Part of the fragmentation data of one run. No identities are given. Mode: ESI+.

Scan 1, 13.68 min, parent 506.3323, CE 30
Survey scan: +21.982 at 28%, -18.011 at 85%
88.1122,1000
97.6799,366
210.7843,374

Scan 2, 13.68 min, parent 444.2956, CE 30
63.5259,784
65.1626,799
88.1121,1000
336.7108,726

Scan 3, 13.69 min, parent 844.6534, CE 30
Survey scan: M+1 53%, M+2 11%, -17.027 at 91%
139.1682,23
162.9296,22
184.0731,1000
655.7168,23
695.7359,20
786.6036,87

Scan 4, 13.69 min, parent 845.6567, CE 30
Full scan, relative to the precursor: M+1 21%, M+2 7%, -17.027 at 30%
146.9817,696
169.8108,36
184.0732,965
185.0759,51
491.2533,64
641.5562,233
663.5314,1000
787.5187,379

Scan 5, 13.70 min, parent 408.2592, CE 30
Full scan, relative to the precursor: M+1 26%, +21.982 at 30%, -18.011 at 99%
71.1822,595
97.0648,1000
134.6278,638

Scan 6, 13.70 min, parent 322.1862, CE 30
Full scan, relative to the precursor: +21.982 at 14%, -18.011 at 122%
66.5852,630
69.1347,689
69.8402,625
70.5163,631
73.4285,618
75.2198,612
88.1275,536
144.5299,1000
176.7017,670
188.7373,635

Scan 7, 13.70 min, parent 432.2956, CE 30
51.0104,353
88.1122,1000
159.0652,356
183.0252,311
251.7901,275

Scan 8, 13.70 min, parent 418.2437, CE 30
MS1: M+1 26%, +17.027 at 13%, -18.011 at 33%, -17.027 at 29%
61.9646,653
84.9957,640
88.1122,1000
102.1276,747
257.3143,660

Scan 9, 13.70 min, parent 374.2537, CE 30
59.0606,646
77.3280,438
82.4365,457
88.1121,1000
91.7186,464
142.6877,506
344.6351,481

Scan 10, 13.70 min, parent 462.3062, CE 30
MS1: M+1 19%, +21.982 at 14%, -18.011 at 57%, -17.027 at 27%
88.1120,1000
101.2231,542
114.3766,557
115.1191,650
135.3162,619
249.7726,529

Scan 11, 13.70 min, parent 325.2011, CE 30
51.3190,918
65.9765,1000
74.1393,940
199.0689,846
262.7642,876

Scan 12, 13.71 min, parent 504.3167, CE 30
59.9726,534
81.0143,581
88.1120,1000
151.0690,493
175.1637,542
213.9360,489

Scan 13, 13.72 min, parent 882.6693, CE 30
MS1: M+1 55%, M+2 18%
184.0732,1000
824.6232,70

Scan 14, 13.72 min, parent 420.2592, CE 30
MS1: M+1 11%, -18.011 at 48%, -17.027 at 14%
77.9216,1000

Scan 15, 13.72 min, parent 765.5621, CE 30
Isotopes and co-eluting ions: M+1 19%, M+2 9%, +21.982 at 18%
92.4205,811
115.5500,813
131.0861,844
145.2894,1000
145.4987,929
270.7534,862
581.2725,768

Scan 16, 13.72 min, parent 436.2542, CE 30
63.7529,112
69.3577,118
70.3959,118
99.1559,132
145.2110,123
149.0234,1000
154.6840,125
167.0340,309
206.9704,113

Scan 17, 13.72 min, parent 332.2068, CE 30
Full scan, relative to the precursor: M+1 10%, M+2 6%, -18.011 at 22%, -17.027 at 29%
88.1124,1000
98.0492,699
183.9317,668
299.1717,685
316.3257,672

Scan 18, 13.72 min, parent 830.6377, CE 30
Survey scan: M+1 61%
139.8665,111
170.0581,299
184.0740,567
272.8738,134
438.7066,146
603.5351,1000
771.5309,291

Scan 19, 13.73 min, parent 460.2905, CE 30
88.1117,993
102.1273,950
142.8649,824
159.0664,957
192.0448,763
276.9085,831
383.3185,1000

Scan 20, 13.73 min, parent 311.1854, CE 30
55.9893,1000
62.3511,755
78.1711,899
84.1866,983
121.4929,828
191.3305,874

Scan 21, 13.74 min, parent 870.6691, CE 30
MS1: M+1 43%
109.0685,31
184.0733,1000
778.1895,37
812.6160,39

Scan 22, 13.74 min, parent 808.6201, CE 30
86.0963,243
95.0858,36
120.0081,21
146.9816,1000
184.0731,861
603.5341,316
604.5440,23
625.5166,595
626.5222,75
749.5092,333
750.5132,32

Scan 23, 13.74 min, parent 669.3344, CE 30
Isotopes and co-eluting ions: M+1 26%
80.5171,993
178.2120,1000
256.5361,973
287.7090,949
616.0277,992

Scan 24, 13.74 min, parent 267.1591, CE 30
51.5901,887
60.2322,829
78.8086,893
112.8919,862
121.3513,952
135.0644,1000
170.7304,859
238.9159,960

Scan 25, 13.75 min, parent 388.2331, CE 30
74.8775,266
88.1120,1000
104.9261,279
115.1277,219
134.0261,231
161.9727,233
166.0029,234
350.7050,227

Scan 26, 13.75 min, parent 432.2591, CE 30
88.1121,1000
93.0910,323
327.9103,320
349.6687,366

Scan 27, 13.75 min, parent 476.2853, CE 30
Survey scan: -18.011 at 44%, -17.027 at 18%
67.6774,737
79.5181,720
88.1121,1000
88.1444,694
100.7590,811
104.4881,721
113.8765,798
325.2153,796

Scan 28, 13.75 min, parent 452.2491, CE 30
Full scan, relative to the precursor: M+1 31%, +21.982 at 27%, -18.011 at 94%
73.8852,541
89.0597,1000
133.0853,761
197.9439,562

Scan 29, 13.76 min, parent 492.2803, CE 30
102.1276,1000
180.7782,320
410.8365,333
445.7155,342

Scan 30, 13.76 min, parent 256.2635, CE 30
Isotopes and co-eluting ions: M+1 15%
122.0747,166
128.8393,173
166.8329,180
256.2625,1000

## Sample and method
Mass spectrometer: Thermo Orbitrap ID-X Tribrid
Sample: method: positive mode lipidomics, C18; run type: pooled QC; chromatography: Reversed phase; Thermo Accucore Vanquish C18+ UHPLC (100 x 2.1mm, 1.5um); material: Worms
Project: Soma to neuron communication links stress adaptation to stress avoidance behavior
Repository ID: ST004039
